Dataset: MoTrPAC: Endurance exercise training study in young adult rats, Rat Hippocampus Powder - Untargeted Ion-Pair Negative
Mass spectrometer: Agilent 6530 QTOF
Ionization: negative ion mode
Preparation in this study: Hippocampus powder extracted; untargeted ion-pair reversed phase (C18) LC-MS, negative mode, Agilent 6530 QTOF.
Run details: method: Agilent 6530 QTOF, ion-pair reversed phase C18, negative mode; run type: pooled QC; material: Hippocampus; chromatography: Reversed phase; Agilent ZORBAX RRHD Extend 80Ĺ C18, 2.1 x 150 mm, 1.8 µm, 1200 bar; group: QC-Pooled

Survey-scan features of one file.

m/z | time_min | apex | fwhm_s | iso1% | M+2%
432.037 | 8.59 | 2.5e3 | 14 | - | -
1080.138 | 8.59 | 2.3e3 | 10 | - | -
797.104 | 8.59 | 2.2e3 | 13 | - | -
900.123 | 8.59 | 2.1e3 | 11 | - | -
1069.674 | 8.59 | 1.4e3 | 6 | - | -
1141.106 | 8.59 | 1.4e3 | 10 | - | -
65.233 | 8.59 | 1.4e3 | 8 | - | -
453.016 | 8.59 | 1.4e3 | 18 | - | -
907.610 | 8.59 | 1.4e3 | 7 | - | -
51.228 | 8.59 | 1.3e3 | 7 | - | -
718.106 | 8.59 | 1.3e3 | 14 | - | -
66.542 | 8.59 | 1.3e3 | 7 | - | -
953.139 | 8.59 | 1.2e3 | 7 | - | -
52.854 | 8.59 | 1.2e3 | 12 | - | -
809.062 | 8.59 | 1.1e3 | 13 | - | -
54.575 | 8.59 | 1.1e3 | 9 | - | -
93.864 | 8.59 | 1.1e3 | 9 | - | -
580.046 | 8.59 | 1.0e3 | 12 | - | -
771.020 | 8.59 | 9.5e2 | 8 | - | -
62.655 | 8.59 | 9.2e2 | 9 | - | -
813.074 | 8.61 | 4.3e3 | 14 | 31 | -
368.038 | 8.61 | 2.4e3 | 14 | - | -
627.114 | 8.61 | 1.9e3 | 4 | - | -
815.026 | 8.61 | 1.8e3 | 14 | - | -
749.039 | 8.61 | 1.7e3 | 11 | - | -
590.091 | 8.61 | 1.3e3 | 9 | - | -
1092.633 | 8.61 | 1.2e3 | 5 | - | -
900.626 | 8.61 | 1.1e3 | 12 | - | -
499.989 | 8.61 | 9.2e2 | 9 | - | -
606.085 | 8.63 | 3.1e3 | 16 | 26 | -
1101.119 | 8.63 | 2.2e3 | 11 | 35 | -
1106.125 | 8.63 | 2.2e3 | 10 | 50 | -
529.003 | 8.63 | 1.6e3 | 16 | - | -
1122.091 | 8.63 | 1.3e3 | 7 | - | -
942.111 | 8.63 | 1.3e3 | 4 | - | -
1183.126 | 8.63 | 1.2e3 | 8 | - | -
178.885 | 8.63 | 9.9e2 | 14 | - | -
915.108 | 8.64 | 3.7e3 | 6 | 34 | -
532.044 | 8.64 | 3.2e3 | 10 | 29 | -
568.047 | 8.64 | 3.1e3 | 6 | - | -
1163.104 | 8.64 | 2.9e3 | 8 | 55 | -
516.012 | 8.64 | 2.8e3 | 9 | - | -
819.085 | 8.64 | 2.6e3 | 10 | - | -
1185.094 | 8.64 | 1.8e3 | 9 | 39 | -
835.057 | 8.64 | 1.6e3 | 10 | - | -
617.022 | 8.64 | 1.3e3 | 5 | - | -
939.104 | 8.64 | 1.2e3 | 5 | - | -
586.048 | 8.64 | 1.2e3 | 13 | - | -
509.995 | 8.64 | 1.1e3 | 6 | - | -
984.997 | 8.64 | 1.1e3 | 5 | 59 | -
530.958 | 8.64 | 1.0e3 | 7 | - | -
926.335 | 8.64 | 9.5e2 | 13 | - | -
1011.311 | 8.66 | 2.4e3 | 7 | 40 | -
608.030 | 8.66 | 1.9e3 | 7 | - | -
937.091 | 8.66 | 1.8e3 | 6 | 43 | -
690.033 | 8.66 | 1.2e3 | 8 | - | -
560.076 | 8.66 | 1.1e3 | 6 | - | -
693.008 | 8.66 | 1.0e3 | 3 | - | -
885.055 | 8.68 | 2.9e3 | 8 | 31 | -
822.060 | 8.68 | 1.5e3 | 10 | - | -
611.006 | 8.68 | 9.1e2 | 6 | - | -
614.046 | 8.69 | 1.8e3 | 6 | - | -
130.945 | 8.69 | 1.7e3 | 22 | - | -
970.034 | 8.71 | 1.5e3 | 8 | - | -
600.988 | 8.71 | 1.0e3 | 19 | - | -
982.016 | 8.73 | 1.3e3 | 39 | - | -
879.038 | 8.73 | 1.1e3 | 12 | - | -
61.989 | 8.76 | 3.9e3 | 16 | - | -
1051.946 | 8.78 | 1.0e3 | 18 | - | -
737.197 | 8.81 | 1.5e3 | 7 | - | -
390.135 | 8.83 | 1.8e3 | 5 | - | -
759.179 | 8.83 | 1.0e3 | 5 | - | -
602.092 | 8.94 | 1.9e3 | 8 | - | -
632.102 | 8.94 | 1.5e3 | 7 | - | -
580.142 | 8.94 | 1.2e3 | 11 | - | -
682.182 | 8.94 | 1.1e3 | 5 | - | -
444.144 | 8.96 | 9.8e2 | 6 | - | -
671.073 | 8.97 | 1.5e3 | 8 | - | -
556.145 | 8.97 | 1.3e3 | 6 | - | -
619.154 | 8.97 | 1.2e3 | 6 | - | -
569.176 | 8.97 | 1.1e3 | 4 | - | -
994.184 | 8.99 | 1.0e3 | 5 | - | -
306.077 | 9.01 | 2.2e3 | 10 | - | -
802.309 | 9.01 | 1.1e3 | 12 | - | -
871.174 | 9.01 | 1.0e3 | 6 | - | -
844.358 | 9.02 | 2.1e3 | 11 | - | -
482.102 | 9.02 | 1.6e3 | 8 | - | -
64.936 | 9.02 | 1.1e3 | 5 | - | -
607.111 | 9.04 | 1.2e3 | 8 | - | -
63.162 | 9.04 | 1.2e3 | 5 | - | -
65.261 | 9.04 | 1.1e3 | 5 | - | -
652.172 | 9.06 | 3.8e3 | 10 | 35 | -
917.216 | 9.06 | 1.6e3 | 8 | 66 | -
1090.753 | 9.06 | 1.2e3 | 11 | 127 | -
667.065 | 9.07 | 2.7e3 | 11 | 23 | 45
928.209 | 9.07 | 1.1e3 | 9 | 89 | -
247.058 | 9.09 | 1.9e3 | 6 | - | -
599.173 | 9.09 | 1.4e3 | 11 | - | -
845.361 | 9.09 | 1.2e3 | 11 | 49 | -
795.180 | 9.09 | 9.1e2 | 8 | - | -
261.074 | 9.11 | 3.0e3 | 7 | - | -
275.089 | 9.11 | 1.7e3 | 7 | - | -
713.071 | 9.11 | 1.5e3 | 10 | - | -
1007.242 | 9.11 | 1.3e3 | 6 | 68 | -
947.184 | 9.11 | 1.2e3 | 7 | - | -
1166.274 | 9.12 | 2.1e3 | 8 | 70 | -
661.127 | 9.12 | 1.6e3 | 8 | 39 | -
974.203 | 9.12 | 1.4e3 | 14 | 53 | -
881.192 | 9.14 | 1.4e3 | 4 | - | -
743.188 | 9.16 | 4.3e3 | 7 | 31 | 20
1038.021 | 9.16 | 2.8e3 | 6 | 47 | -
948.204 | 9.16 | 1.1e3 | 8 | - | -
966.215 | 9.16 | 1.1e3 | 6 | - | -
497.102 | 9.16 | 1.0e3 | 12 | - | -
1170.218 | 9.16 | 1.0e3 | 6 | - | -
1149.224 | 9.17 | 1.2e3 | 5 | - | -
564.066 | 9.17 | 1.0e3 | 8 | - | -
279.010 | 9.17 | 9.5e2 | 7 | - | -
486.065 | 9.17 | 9.1e2 | 8 | - | -
397.037 | 9.19 | 1.1e3 | 5 | - | -
866.143 | 9.21 | 3.2e3 | 7 | 38 | -
320.063 | 9.21 | 2.9e3 | 8 | - | -
117.019 | 9.21 | 2.2e3 | 11 | - | -
206.030 | 9.21 | 1.7e3 | 7 | - | -
860.126 | 9.21 | 1.2e3 | 7 | - | -
1077.179 | 9.22 | 2.8e3 | 7 | 54 | 94
882.109 | 9.22 | 9.4e2 | 6 | - | -
632.100 | 9.24 | 3.8e3 | 5 | - | -
865.117 | 9.24 | 2.9e3 | 4 | - | -
654.084 | 9.24 | 2.5e3 | 5 | - | -
843.136 | 9.24 | 2.4e3 | 5 | - | -
768.128 | 9.24 | 2.3e3 | 6 | - | -
264.073 | 9.24 | 1.9e3 | 6 | - | -
443.047 | 9.24 | 1.4e3 | 5 | - | -
1099.160 | 9.24 | 1.4e3 | 6 | - | -
1054.173 | 9.24 | 9.4e2 | 4 | - | -
1001.144 | 9.24 | 9.2e2 | 8 | - | -
421.065 | 9.26 | 2.6e3 | 6 | - | -
676.065 | 9.26 | 1.9e3 | 4 | - | -
557.096 | 9.26 | 1.9e3 | 7 | - | -
471.087 | 9.26 | 1.7e3 | 4 | - | -
718.148 | 9.26 | 1.5e3 | 7 | - | -
888.124 | 9.26 | 1.3e3 | 6 | 51 | -
210.029 | 9.26 | 9.2e2 | 4 | - | -
1079.172 | 9.27 | 3.3e3 | 6 | 45 | -
1035.212 | 9.27 | 3.3e3 | 5 | 35 | -
868.140 | 9.27 | 3.1e3 | 4 | - | -
236.024 | 9.27 | 3.0e3 | 6 | - | -
61.989 | 9.27 | 1.9e3 | 8 | - | -
415.114 | 9.27 | 1.3e3 | 6 | - | -
1095.148 | 9.27 | 1.2e3 | 5 | - | -
717.124 | 9.29 | 1.4e3 | 4 | - | -
1026.136 | 9.29 | 1.1e3 | 4 | - | -
689.047 | 9.31 | 4.0e3 | 5 | 29 | -
820.050 | 9.31 | 2.5e3 | 5 | - | -
711.032 | 9.31 | 2.5e3 | 4 | 45 | -
713.178 | 9.31 | 2.2e3 | 5 | 42 | -
322.046 | 9.31 | 1.8e3 | 5 | - | -
982.182 | 9.31 | 1.1e3 | 4 | - | -
672.008 | 9.32 | 3.1e3 | 4 | - | -
839.091 | 9.32 | 1.9e3 | 8 | - | -
951.135 | 9.32 | 1.1e3 | 5 | - | -
513.098 | 9.32 | 1.1e3 | 4 | - | -
1175.067 | 9.34 | 3.1e3 | 6 | 44 | 21
1177.198 | 9.34 | 2.2e3 | 7 | - | -
133.014 | 9.34 | 2.1e3 | 4 | - | -
1197.045 | 9.34 | 1.2e3 | 6 | - | -
952.121 | 9.34 | 9.9e2 | 5 | - | -
1169.052 | 9.34 | 9.2e2 | 5 | - | -
912.107 | 9.36 | 1.1e3 | 6 | - | -
1054.020 | 9.36 | 1.0e3 | 5 | - | -
981.086 | 9.37 | 3.3e3 | 9 | - | -
823.084 | 9.37 | 1.8e3 | 3 | - | -
953.126 | 9.37 | 1.6e3 | 12 | - | -
664.973 | 9.37 | 1.5e3 | 6 | - | -
810.162 | 9.37 | 1.4e3 | 5 | 44 | -
1023.126 | 9.37 | 1.2e3 | 7 | - | -
705.999 | 9.39 | 4.0e3 | 5 | 33 | -
778.047 | 9.39 | 1.3e3 | 9 | - | -
1178.198 | 9.39 | 1.3e3 | 10 | - | -
224.024 | 9.41 | 1.1e3 | 5 | - | -
819.072 | 9.42 | 2.6e3 | 8 | 53 | -
755.106 | 9.42 | 1.4e3 | 12 | - | -
752.074 | 9.42 | 9.5e2 | 6 | - | -
535.038 | 9.44 | 3.9e3 | 6 | 19 | -
1022.114 | 9.44 | 2.8e3 | 13 | - | -
346.056 | 9.44 | 2.1e3 | 15 | - | -
1016.100 | 9.44 | 2.0e3 | 7 | 58 | 25
994.119 | 9.44 | 1.8e3 | 9 | - | -
993.114 | 9.44 | 1.4e3 | 6 | - | -
913.112 | 9.44 | 1.1e3 | 11 | - | -
665.098 | 9.44 | 1.0e3 | 8 | - | -
755.112 | 9.44 | 9.9e2 | 9 | - | -
991.115 | 9.44 | 9.0e2 | 9 | - | -
730.092 | 9.46 | 4.0e3 | 7 | 36 | -
302.099 | 9.46 | 3.9e3 | 7 | 20 | -
742.115 | 9.46 | 2.8e3 | 6 | - | -
325.072 | 9.46 | 2.5e3 | 7 | - | -
954.134 | 9.46 | 2.2e3 | 8 | - | -
890.135 | 9.46 | 1.1e3 | 14 | 65 | -
